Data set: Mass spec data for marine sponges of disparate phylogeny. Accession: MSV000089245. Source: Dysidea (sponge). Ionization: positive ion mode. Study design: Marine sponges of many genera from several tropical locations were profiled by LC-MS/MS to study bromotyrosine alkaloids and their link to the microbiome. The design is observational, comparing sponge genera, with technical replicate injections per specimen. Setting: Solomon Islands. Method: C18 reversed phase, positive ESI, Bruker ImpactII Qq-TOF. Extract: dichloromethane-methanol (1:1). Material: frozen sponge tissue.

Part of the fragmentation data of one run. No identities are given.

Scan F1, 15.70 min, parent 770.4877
184.0729: 2
479.3412: 1
651.4664: 1
682.5079: 1
683.5125: 1
726.4978: 2
727.5018: 1
768.4730: 4
770.4879: 100

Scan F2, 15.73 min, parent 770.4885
184.0728: 3
479.3418: 1
651.4671: 1
682.5090: 1
683.5125: 1
726.4983: 1
727.5013: 1
768.4731: 3
770.4879: 100

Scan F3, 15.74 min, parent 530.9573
135.1166: 9
143.0254: 21
145.0227: 6
171.0204: 8
179.0020: 57
180.9992: 25
201.9955: 15
203.9918: 13
206.9969: 40
208.9944: 20
242.9736: 100
243.9774: 6
244.9707: 75
246.9677: 12
286.9933: 27
288.9907: 21
529.3434: 9
530.9578: 10

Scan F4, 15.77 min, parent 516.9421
143.0255: 22
179.0020: 47
180.9993: 23
206.9968: 38
208.9948: 18
236.2367: 6
242.9736: 100
243.9771: 7
244.9703: 78
245.9736: 6
246.9677: 16
255.9503: 5
514.9446: 6
515.3260: 12
516.9412: 12

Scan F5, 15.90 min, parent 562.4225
76.0757: 5
138.0308: 1
156.0416: 3
212.0674: 2
286.1797: 1
390.4098: 5
391.4121: 1
408.4184: 1
476.2567: 4
477.2618: 1
503.2449: 3
504.2515: 4
505.2547: 1
529.3415: 2
530.3471: 1
546.4276: 3
547.4324: 1
562.4222: 100

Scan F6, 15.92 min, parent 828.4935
168.0776: 1
184.0729: 17
557.3367: 3
826.4789: 29
828.4937: 100

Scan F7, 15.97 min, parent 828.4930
168.0785: 3
184.0731: 16
185.0765: 1
513.3473: 3
557.3371: 6
558.3390: 2
826.4783: 23
828.4930: 100

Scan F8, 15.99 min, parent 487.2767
113.0961: 5
135.1169: 5
137.0456: 9
324.1418: 13
460.2674: 16
484.4349: 8
485.3864: 5
485.4376: 6
487.2772: 100

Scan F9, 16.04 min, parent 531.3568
179.0021: 4
242.9735: 6
244.9708: 5
365.2222: 9
392.2453: 4
395.2325: 27
396.2365: 7
439.3103: 21
440.3137: 8
455.3412: 8
471.3001: 10
483.3003: 16
484.3041: 6
486.3238: 8
499.3315: 52
500.3344: 18
515.3271: 5
531.3570: 100

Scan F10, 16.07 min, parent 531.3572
179.0021: 5
206.9972: 4
242.9737: 10
244.9705: 7
365.2225: 8
395.2324: 23
396.2368: 6
439.3102: 19
440.3148: 7
455.3413: 8
471.2997: 9
483.3002: 13
484.3029: 5
486.3234: 6
499.3314: 52
500.3348: 18
515.3272: 5
531.3568: 100

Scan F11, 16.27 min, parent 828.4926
184.0727: 20
185.0765: 1
826.4792: 14
828.4933: 100

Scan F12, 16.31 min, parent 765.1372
121.1006: 6
150.0675: 5
168.0780: 100
169.0805: 6
179.0016: 4
184.0735: 13
203.1425: 6
206.9974: 7
231.1382: 8
242.9735: 10
244.9711: 9
256.1696: 7
258.1845: 5
274.1796: 8
763.1401: 6
765.1372: 12
